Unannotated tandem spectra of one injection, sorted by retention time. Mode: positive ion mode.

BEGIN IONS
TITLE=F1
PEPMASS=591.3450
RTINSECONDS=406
130.0807 7
144.1019 6
453.2490 8
454.2635 6
589.2212 5
591.3448 100
END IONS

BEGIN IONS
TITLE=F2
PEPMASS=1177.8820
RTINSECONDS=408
339.2675 5
357.2800 100
358.2823 22
375.2893 12
376.2921 4
749.5711 7
750.5720 4
767.5815 8
768.5837 6
785.5933 14
786.0958 7
786.5952 8
END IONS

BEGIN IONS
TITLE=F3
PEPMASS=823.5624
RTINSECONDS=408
355.2605 9
356.2680 9
357.2761 11
373.2758 5
375.2851 5
413.2373 17
414.2323 5
426.3232 9
427.3261 9
431.2771 100
432.2791 26
449.2602 8
467.2658 14
468.2705 6
END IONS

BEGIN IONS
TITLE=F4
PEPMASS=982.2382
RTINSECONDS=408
339.2678 4
357.2800 100
358.2820 25
375.2891 12
589.4460 6
749.5691 5
767.5793 6
785.5919 15
786.0957 11
786.5944 10
END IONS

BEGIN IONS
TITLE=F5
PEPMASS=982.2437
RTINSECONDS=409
339.2686 6
357.2810 100
358.2833 38
359.2851 4
375.2894 13
376.2923 4
767.5825 4
785.5950 19
786.0959 12
786.5966 8
END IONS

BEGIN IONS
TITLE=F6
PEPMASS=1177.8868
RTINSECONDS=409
339.2677 5
357.2809 100
358.2836 32
359.2851 5
375.2899 19
376.2918 5
749.5732 5
767.5824 7
768.5865 4
785.5926 24
786.0946 9
786.5952 13
END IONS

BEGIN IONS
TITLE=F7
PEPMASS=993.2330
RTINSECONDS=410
357.2796 100
358.2825 28
397.2709 39
398.2728 14
415.2808 66
416.2858 22
591.9435 10
600.4384 37
600.9388 33
601.4416 15
601.9415 11
796.5844 16
797.0781 15
797.5883 14
END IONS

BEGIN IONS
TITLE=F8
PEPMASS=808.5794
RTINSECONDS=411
357.2756 13
358.2773 10
359.2831 10
375.2943 4
410.3272 5
411.3355 11
412.3284 10
415.2820 100
416.2849 31
431.2499 5
END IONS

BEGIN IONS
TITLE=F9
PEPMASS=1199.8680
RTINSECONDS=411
357.2763 23
358.2833 8
415.2814 100
416.2860 23
417.2874 5
611.4293 13
611.9335 8
807.5740 26
808.0773 14
808.5707 12
809.5966 6
1000.7242 4
1001.2223 7
1001.7334 5
END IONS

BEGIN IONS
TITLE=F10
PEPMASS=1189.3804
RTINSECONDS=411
357.2791 100
358.2825 29
375.2926 10
397.2705 40
398.2737 14
415.2820 52
416.2868 18
582.9391 7
600.4384 19
600.9370 24
796.5823 45
797.0862 38
797.5925 30
798.0944 11
END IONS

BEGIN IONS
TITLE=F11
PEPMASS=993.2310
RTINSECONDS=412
355.2618 12
357.2780 100
358.2812 32
397.2704 42
398.2749 15
415.2794 57
416.2816 24
591.4382 15
592.4321 10
600.4360 28
600.9412 32
601.4390 13
796.5826 19
797.0871 17
END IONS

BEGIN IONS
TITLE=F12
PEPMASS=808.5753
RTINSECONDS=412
357.2786 16
358.2783 10
359.2929 6
360.2879 5
410.3176 6
411.3303 12
412.3332 6
413.3359 5
414.2232 5
415.2805 100
416.2848 29
417.2901 9
433.2935 5
END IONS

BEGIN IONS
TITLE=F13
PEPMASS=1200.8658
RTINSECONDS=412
357.2795 15
358.2832 6
415.2812 100
416.2868 32
417.2846 5
611.4238 9
611.9258 13
612.4333 7
787.5163 5
806.5571 7
807.5725 21
808.0703 11
808.5755 15
END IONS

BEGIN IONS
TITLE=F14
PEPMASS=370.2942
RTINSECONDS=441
268.2636 7
311.2234 8
368.2793 17
370.2925 100
END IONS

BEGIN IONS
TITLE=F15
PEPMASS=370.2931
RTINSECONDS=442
144.1031 5
191.1762 6
311.2244 13
368.2738 11
370.2921 100
END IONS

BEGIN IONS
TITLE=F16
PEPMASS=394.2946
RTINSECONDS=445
144.0990 4
333.2134 6
357.2767 3
392.2787 12
394.2951 100
END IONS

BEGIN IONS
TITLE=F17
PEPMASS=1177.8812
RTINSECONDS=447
357.2788 100
358.2810 27
359.2850 5
375.2886 8
785.5901 38
786.5937 23
787.5945 7
END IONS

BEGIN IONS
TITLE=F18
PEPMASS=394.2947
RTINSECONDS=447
333.2043 11
357.2763 5
358.2798 5
392.2761 21
394.2934 100
END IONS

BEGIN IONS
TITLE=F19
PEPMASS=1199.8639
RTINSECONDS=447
415.2810 100
416.2834 38
417.2910 5
433.2893 15
434.2898 5
807.5753 42
808.0812 5
808.5761 21
809.5725 9
END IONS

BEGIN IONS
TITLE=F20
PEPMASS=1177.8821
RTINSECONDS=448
201.1646 5
257.2258 4
339.2668 9
357.2771 100
358.2815 48
359.2833 5
375.2900 10
376.2971 5
393.2926 5
749.5588 5
750.5862 5
767.5825 5
785.5932 58
786.5947 20
END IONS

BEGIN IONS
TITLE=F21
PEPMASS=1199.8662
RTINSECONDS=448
415.2820 100
416.2838 26
417.2906 7
433.2858 19
434.2958 7
807.5733 45
808.5754 13
809.5897 8
END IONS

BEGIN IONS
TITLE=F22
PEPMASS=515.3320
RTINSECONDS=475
146.9790 79
257.2414 28
313.2706 100
314.2660 24
459.2497 92
END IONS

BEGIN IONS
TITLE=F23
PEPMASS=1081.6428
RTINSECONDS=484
104.1067 15
459.2482 17
460.2500 8
510.3517 5
518.3231 100
519.3245 26
520.3252 11
1013.6439 23
1014.6699 12
1015.6597 7
1081.6381 9
END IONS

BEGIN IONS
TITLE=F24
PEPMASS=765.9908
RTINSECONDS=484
104.1068 27
105.1093 5
459.2487 42
460.2524 18
518.3228 100
519.3261 31
520.3270 6
763.4852 5
END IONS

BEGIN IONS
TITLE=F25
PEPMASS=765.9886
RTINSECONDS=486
104.1070 9
313.2756 5
459.2468 49
460.2459 17
515.3123 4
515.8200 7
518.3216 100
519.3262 45
520.3298 4
762.9866 4
END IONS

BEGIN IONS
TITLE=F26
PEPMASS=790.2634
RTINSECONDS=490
104.1066 14
146.9801 4
459.2478 63
460.2479 14
518.3214 100
519.3233 42
654.2797 4
END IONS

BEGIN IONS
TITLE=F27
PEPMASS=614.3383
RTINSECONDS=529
104.1051 22
146.9795 23
341.3033 14
465.2383 7
466.2454 4
487.2765 42
488.2845 14
546.3507 100
547.3547 38
548.3521 8
614.3433 8
END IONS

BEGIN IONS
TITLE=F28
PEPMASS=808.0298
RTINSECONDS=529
104.1054 20
341.3008 5
487.2719 38
488.2893 11
546.3519 100
547.3506 53
548.3474 9
805.5543 4
END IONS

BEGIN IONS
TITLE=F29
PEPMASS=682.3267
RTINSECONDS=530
104.1066 18
146.9803 7
341.3026 11
465.2320 5
487.2790 36
488.2805 16
546.3516 100
547.3542 20
548.3534 7
679.4561 7
680.4819 5
682.3180 8
END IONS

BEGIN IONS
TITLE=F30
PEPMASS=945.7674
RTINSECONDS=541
345.2374 100
346.2393 19
645.5026 24
646.5052 11
END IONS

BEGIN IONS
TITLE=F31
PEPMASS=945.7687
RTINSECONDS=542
345.2379 100
346.2397 24
645.5044 24
646.5033 15
END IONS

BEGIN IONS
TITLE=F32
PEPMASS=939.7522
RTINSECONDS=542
321.2120 5
339.2211 50
340.2242 10
345.2358 27
357.2305 42
358.2355 16
375.2401 26
376.2397 7
639.4875 100
640.4869 44
641.4672 14
642.4733 6
645.5103 6
END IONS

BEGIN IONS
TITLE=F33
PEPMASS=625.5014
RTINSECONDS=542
323.2566 100
324.2597 16
325.2360 80
326.2383 12
END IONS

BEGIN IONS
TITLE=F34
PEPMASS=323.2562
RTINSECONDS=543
95.0818 2
109.1043 2
211.2047 6
212.2072 15
230.2179 2
265.2467 2
283.2614 2
285.2456 2
286.2454 18
287.2476 4
304.2521 4
305.2588 2
323.2549 100
END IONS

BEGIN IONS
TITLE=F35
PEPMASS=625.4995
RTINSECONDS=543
323.2557 74
324.2582 14
325.2348 100
326.2372 13
END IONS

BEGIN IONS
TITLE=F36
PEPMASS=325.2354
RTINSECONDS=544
247.2429 3
265.2539 5
283.2537 3
323.2552 50
325.2340 100
END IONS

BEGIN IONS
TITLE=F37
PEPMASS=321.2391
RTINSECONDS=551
95.0829 8
109.1054 9
182.1560 5
211.2052 66
212.2070 11
229.2136 11
230.2222 6
266.2537 9
284.2677 10
285.2431 100
286.2431 27
303.2505 12
304.2562 6
321.2380 14
END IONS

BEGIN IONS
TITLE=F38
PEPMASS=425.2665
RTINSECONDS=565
144.1020 1
288.9232 1
425.2663 100
END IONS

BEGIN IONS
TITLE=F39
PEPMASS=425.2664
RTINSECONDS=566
144.0997 1
369.2950 1
425.2661 100
END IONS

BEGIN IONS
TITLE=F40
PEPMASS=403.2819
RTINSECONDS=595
121.0693 6
401.3213 5
403.2820 100
END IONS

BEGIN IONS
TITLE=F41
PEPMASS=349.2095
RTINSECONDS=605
109.1035 4
239.2358 66
240.2375 18
257.2457 8
313.2721 100
314.2754 29
331.2810 19
332.2826 6
END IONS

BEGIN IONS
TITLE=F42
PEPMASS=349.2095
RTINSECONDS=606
95.0854 5
239.2360 69
240.2388 13
257.2435 9
313.2722 100
314.2760 29
331.2845 15
332.2881 5
349.2073 6
END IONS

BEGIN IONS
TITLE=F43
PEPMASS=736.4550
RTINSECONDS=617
162.0223 5
165.0896 16
179.0479 12
233.0569 4
308.0901 35
309.0942 5
379.2813 100
380.2854 25
381.2867 5
736.4579 11
END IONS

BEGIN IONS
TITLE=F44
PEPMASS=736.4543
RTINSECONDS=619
165.0898 10
179.0482 11
233.0613 5
308.0910 31
379.2813 100
380.2833 19
736.4593 5
END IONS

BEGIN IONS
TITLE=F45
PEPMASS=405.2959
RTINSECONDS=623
121.0624 5
122.0657 6
337.2080 5
403.3375 13
405.2942 100
END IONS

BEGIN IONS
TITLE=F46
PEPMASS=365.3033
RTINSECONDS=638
363.2846 2
365.3029 100
END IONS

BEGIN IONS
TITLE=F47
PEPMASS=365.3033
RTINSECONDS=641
363.2857 13
363.3567 1
365.3034 100
END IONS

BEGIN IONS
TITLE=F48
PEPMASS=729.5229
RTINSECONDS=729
135.1036 11
158.0660 8
161.1195 8
201.1516 13
203.1685 8
215.1615 13
218.1460 8
231.1507 7
339.2436 22
414.2705 100
415.2725 30
432.2760 8
694.4846 10
727.9088 13
END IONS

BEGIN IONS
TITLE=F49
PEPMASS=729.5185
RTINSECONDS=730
135.1066 6
158.0733 7
163.1000 6
163.1352 8
177.1132 7
201.1469 15
229.1433 6
321.2286 11
339.2397 19
414.2668 100
415.2699 44
416.2750 6
694.4857 9
695.4834 7
END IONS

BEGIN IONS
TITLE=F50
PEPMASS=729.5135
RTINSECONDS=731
158.0671 11
161.1181 12
175.1313 10
201.1476 14
215.1599 7
229.1380 7
243.1495 6
321.2252 7
339.2408 19
414.2644 100
415.2665 30
433.2758 6
694.4833 10
727.8771 6
END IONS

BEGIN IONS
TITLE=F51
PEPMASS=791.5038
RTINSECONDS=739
102.0567 5
131.0637 8
133.0784 15
165.0811 100
166.0842 15
175.0844 7
177.1005 14
265.1495 5
429.3499 5
568.8201 5
787.9813 5
789.4714 6
791.5048 38
END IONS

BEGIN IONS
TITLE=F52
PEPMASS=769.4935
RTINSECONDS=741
133.0786 18
137.0876 9
144.0692 9
146.0565 8
149.0874 9
165.0816 100
166.0845 20
177.1044 8
221.1327 14
429.3443 14
761.4499 7
767.4645 9
767.8008 8
769.4949 54
END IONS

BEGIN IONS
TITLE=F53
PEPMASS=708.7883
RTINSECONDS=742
99.0422 17
102.0635 29
124.0762 27
133.0814 100
149.0904 54
155.0940 20
177.1067 62
221.1321 29
249.1033 29
293.1297 36
513.3766 16
557.4057 17
703.1155 24
708.7864 94
END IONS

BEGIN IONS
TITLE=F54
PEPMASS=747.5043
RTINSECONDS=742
133.0814 20
165.0862 100
166.0887 6
177.1044 5
205.1201 6
325.2006 5
608.4579 6
744.4188 4
744.9830 5
747.5006 42
END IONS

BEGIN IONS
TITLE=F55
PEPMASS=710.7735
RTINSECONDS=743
102.0636 19
133.0830 43
146.0888 19
149.0929 38
155.0945 20
177.1067 42
293.1307 33
513.3782 36
557.4001 22
702.7734 18
703.4428 15
708.4504 100
708.7893 78
709.1221 60
END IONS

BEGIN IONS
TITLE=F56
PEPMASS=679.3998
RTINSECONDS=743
124.0703 16
133.0751 61
146.0526 21
149.0841 54
155.0833 15
177.0974 44
249.0899 23
293.1123 24
513.3505 18
557.3719 16
673.3870 31
673.7258 26
674.0591 25
679.3977 100
END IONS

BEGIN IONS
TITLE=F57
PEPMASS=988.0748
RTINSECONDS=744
133.0745 34
149.0812 23
155.0871 19
177.0964 39
199.1080 14
221.1198 18
233.0848 14
279.1882 12
293.1145 13
513.3469 26
514.3548 16
557.3718 26
558.3739 16
988.0723 100
END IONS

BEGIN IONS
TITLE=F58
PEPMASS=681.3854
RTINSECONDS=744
133.0745 39
146.0507 19
149.0834 60
155.0847 20
177.0966 35
249.0930 31
293.1131 24
513.3523 20
673.3876 28
673.7236 28
674.0554 18
679.0656 100
679.4008 95
679.7327 64
END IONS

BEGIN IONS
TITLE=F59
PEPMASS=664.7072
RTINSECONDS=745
124.0656 16
133.0712 69
146.0479 19
149.0792 63
155.0803 15
177.0920 38
221.1138 17
249.0844 28
293.1066 22
513.3364 16
658.6938 25
659.0302 30
659.3688 20
664.7068 100
END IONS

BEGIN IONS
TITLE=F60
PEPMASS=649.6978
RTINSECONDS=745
102.0550 26
133.0699 56
146.0484 30
149.0780 61
155.0827 30
177.0919 32
249.0834 29
293.1060 43
513.3380 33
555.2641 31
644.0253 75
644.3521 56
644.6927 35
649.6964 100
END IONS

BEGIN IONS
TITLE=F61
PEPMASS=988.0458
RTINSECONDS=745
133.0699 68
155.0804 18
177.0916 48
199.1040 15
219.1003 15
221.1127 23
249.0837 15
265.1336 21
309.1588 15
513.3351 37
514.3382 30
557.3574 64
558.3616 24
988.0429 100
END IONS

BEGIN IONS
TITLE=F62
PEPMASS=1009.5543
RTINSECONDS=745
117.0786 18
133.0700 58
146.0765 15
149.0802 30
177.0908 36
199.1004 21
221.1111 26
243.1262 13
265.1336 15
513.3348 38
514.3408 12
557.3593 53
558.3599 25
1009.5505 100
END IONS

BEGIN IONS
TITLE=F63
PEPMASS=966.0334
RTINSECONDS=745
133.0710 55
149.0774 15
177.0918 41
199.1027 15
221.1123 25
233.0750 9
249.0842 12
265.1372 16
293.1055 11
513.3364 38
514.3369 15
557.3560 58
558.3623 16
966.0336 100
END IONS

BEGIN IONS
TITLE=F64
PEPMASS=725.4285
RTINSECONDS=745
100.0374 8
133.0713 21
146.0773 8
149.0803 12
165.0717 100
166.0753 8
177.0908 16
249.0856 9
429.3231 9
502.7677 8
723.0721 25
723.3987 16
723.7454 15
725.4268 48
END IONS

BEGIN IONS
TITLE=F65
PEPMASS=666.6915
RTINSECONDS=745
102.0549 16
133.0714 46
149.0793 36
155.0817 14
177.0915 29
249.0837 20
293.1048 23
513.3372 14
658.6971 28
659.0331 28
659.3630 12
664.3727 61
664.7073 100
665.0411 53
END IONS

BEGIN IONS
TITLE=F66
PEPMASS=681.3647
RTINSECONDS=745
133.0703 50
149.0786 39
177.0907 32
249.0839 21
293.1021 23
513.3372 29
557.3586 21
673.3703 28
673.7037 25
674.0387 17
679.0462 95
679.3799 100
679.7133 54
681.3658 17
END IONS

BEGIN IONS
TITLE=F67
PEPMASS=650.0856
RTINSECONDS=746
99.0410 20
102.0638 20
124.0756 23
133.0816 75
146.0599 36
149.0912 65
177.1062 39
249.1036 26
293.1286 42
513.3781 27
644.0739 29
644.4127 48
644.7415 25
650.0854 100
END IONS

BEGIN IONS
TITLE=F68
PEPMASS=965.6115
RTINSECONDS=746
133.0811 56
149.0919 22
155.0939 11
175.0911 10
177.1061 60
221.1305 36
249.1026 10
265.1554 10
293.1296 11
513.3760 42
514.3810 20
557.4033 60
558.4059 21
965.6143 100
END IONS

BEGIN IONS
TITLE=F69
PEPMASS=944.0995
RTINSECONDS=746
133.0810 30
146.0864 8
149.0905 12
155.0929 13
177.1059 35
199.1181 9
221.1303 23
249.1036 12
293.1294 10
513.3787 27
514.3801 13
557.4014 40
558.4058 12
944.0991 100
END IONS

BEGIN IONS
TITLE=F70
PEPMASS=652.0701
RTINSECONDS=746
124.0755 15
133.0820 56
146.0591 25
149.0913 61
177.1051 39
249.1039 30
293.1286 39
513.3773 23
644.0728 31
644.4097 44
644.7436 22
649.7513 78
650.0859 100
650.4189 56
END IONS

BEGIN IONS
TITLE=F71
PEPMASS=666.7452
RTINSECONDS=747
124.0764 18
133.0814 47
149.0920 42
155.0924 23
177.1071 21
249.1036 25
293.1292 18
513.3756 23
658.7490 33
659.0845 27
659.4188 17
664.4239 78
664.7618 100
665.0966 52
END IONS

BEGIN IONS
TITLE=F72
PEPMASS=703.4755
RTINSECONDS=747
133.0795 15
165.0853 100
166.0901 20
177.1064 13
178.1152 7
221.1324 7
429.3589 13
430.3667 5
489.2960 10
703.4724 51
END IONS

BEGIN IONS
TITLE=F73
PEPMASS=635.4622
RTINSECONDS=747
133.0922 48
146.0715 28
149.1035 44
177.1206 24
249.1238 30
293.1533 39
513.4195 44
540.6833 24
541.0151 33
541.3512 20
629.4510 45
629.7860 47
630.1223 34
635.4614 100
END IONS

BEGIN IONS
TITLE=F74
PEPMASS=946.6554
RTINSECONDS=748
133.0923 24
149.1035 11
177.1206 21
221.1500 10
249.1237 6
293.1518 6
513.4213 17
514.4232 7
557.4478 23
558.4506 10
943.6762 94
944.1796 100
944.6802 84
946.6570 10
END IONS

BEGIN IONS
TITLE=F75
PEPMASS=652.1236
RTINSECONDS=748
133.0930 36
146.0707 18
149.1034 42
177.1210 20
249.1239 20
293.1522 20
513.4188 18
644.1269 28
644.4611 36
644.8008 21
645.1277 14
649.8036 68
650.1375 100
650.4733 48
END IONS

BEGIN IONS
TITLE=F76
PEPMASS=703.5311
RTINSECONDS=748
133.0916 11
165.0996 100
166.1009 13
177.1216 11
429.3916 10
489.3392 6
703.5312 54
END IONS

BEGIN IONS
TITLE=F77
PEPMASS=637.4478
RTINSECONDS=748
133.0925 51
146.0724 33
149.1030 67
177.1202 33
249.1238 35
293.1543 37
513.4214 35
541.0170 26
629.4521 32
629.7856 42
630.1194 23
635.1278 65
635.4625 100
635.7979 56
END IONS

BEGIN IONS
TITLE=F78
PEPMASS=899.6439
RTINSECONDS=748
133.0914 50
149.1040 20
155.1067 8
177.1207 35
199.1321 12
221.1495 15
233.1140 8
249.1248 14
293.1513 11
513.4180 30
514.4196 9
557.4473 30
558.4539 10
899.6476 100
END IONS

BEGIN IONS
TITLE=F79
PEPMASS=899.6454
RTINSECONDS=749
133.0918 41
149.1026 15
155.1068 8
177.1209 37
199.1348 9
221.1491 19
233.1113 6
249.1243 10
293.1536 12
513.4202 24
514.4216 7
557.4479 35
558.4514 13
899.6470 100
END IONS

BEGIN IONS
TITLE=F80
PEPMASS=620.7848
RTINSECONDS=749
133.0922 91
146.0716 90
149.1027 100
177.1191 63
249.1246 63
293.1521 76
513.4180 86
526.0035 50
526.3347 52
526.6729 36
614.7756 56
615.1101 57
615.4425 36
620.7833 100
END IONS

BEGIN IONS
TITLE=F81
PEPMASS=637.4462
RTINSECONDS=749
133.0928 42
146.0711 23
149.1028 50
177.1204 38
249.1235 37
293.1520 37
513.4180 27
540.6799 22
629.4511 49
629.7859 56
630.1187 25
635.1271 59
635.4622 100
635.7957 41
END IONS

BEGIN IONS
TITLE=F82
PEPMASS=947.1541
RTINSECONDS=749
133.0925 31
149.1029 12
177.1212 22
221.1498 11
249.1226 7
293.1527 7
513.4205 17
557.4473 24
558.4503 10
943.6767 66
944.1782 100
944.6782 62
945.1805 24
947.1541 6
END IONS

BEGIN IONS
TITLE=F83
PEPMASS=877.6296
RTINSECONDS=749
133.0923 33
146.1008 6
149.1029 14
155.1068 7
177.1207 29
199.1327 8
221.1490 12
249.1248 12
293.1512 8
513.4185 26
514.4218 6
557.4449 27
558.4499 7
877.6325 100
END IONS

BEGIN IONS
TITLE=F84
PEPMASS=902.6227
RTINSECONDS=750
133.0921 24
149.1030 13
177.1209 23
221.1485 7
249.1233 6
293.1515 9
513.4171 15
514.4238 5
557.4480 22
558.4504 10
899.6475 100
900.1487 96
900.6498 66
902.6254 10
END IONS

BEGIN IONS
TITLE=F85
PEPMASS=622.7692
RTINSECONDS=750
133.0923 90
146.0705 65
149.1031 100
177.1205 39
249.1247 49
293.1529 61
513.4182 39
526.0024 42
526.6713 38
614.7701 34
615.1088 60
620.4511 52
620.7866 60
621.1183 39
END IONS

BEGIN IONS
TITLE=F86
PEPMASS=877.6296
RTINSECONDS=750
133.0925 34
149.1031 19
155.1061 6
177.1208 27
199.1343 5
221.1491 15
249.1240 8
279.2265 5
293.1515 14
513.4183 20
514.4228 7
557.4468 21
558.4506 11
877.6313 100
END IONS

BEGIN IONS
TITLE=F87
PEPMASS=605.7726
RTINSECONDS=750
133.0917 79
146.0707 99
149.1034 100
177.1199 31
249.1234 72
293.1509 54
511.3260 39
511.6612 46
512.9843 28
513.4172 54
600.0955 37
600.4341 54
600.7659 28
605.7740 33
END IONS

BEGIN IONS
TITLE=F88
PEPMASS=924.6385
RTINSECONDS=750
133.0921 26
149.1035 11
177.1204 23
199.1339 6
221.1479 11
249.1242 7
293.1524 8
513.4199 18
557.4479 25
558.4501 8
921.6609 93
922.1628 100
922.6634 65
924.6396 10
END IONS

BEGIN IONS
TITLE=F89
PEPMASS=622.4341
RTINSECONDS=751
133.0918 77
146.0708 53
149.1020 83
177.1190 49
249.1233 71
293.1499 59
513.4183 54
526.0042 90
526.3348 41
614.7728 57
615.1052 53
620.4501 100
620.7861 81
622.4283 31
END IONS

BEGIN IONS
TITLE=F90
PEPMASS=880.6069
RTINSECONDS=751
133.0923 23
149.1033 13
155.1060 7
177.1200 21
221.1473 8
249.1242 7
293.1526 9
513.4194 14
557.4461 19
558.4512 7
877.6318 100
878.1333 94
878.6351 63
880.6086 14
END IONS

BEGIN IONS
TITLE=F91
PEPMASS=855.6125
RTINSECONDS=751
133.0921 29
149.1026 35
155.1054 9
166.0954 7
175.1047 7
177.1201 33
221.1467 14
249.1242 10
293.1527 17
513.4177 17
514.4186 8
557.4487 27
558.4467 12
855.6125 100
END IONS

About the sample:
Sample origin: Homo sapiens
Mass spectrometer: maXis
Study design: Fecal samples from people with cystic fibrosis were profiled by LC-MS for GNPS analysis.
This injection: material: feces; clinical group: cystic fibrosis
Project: CF Fecal study
Repository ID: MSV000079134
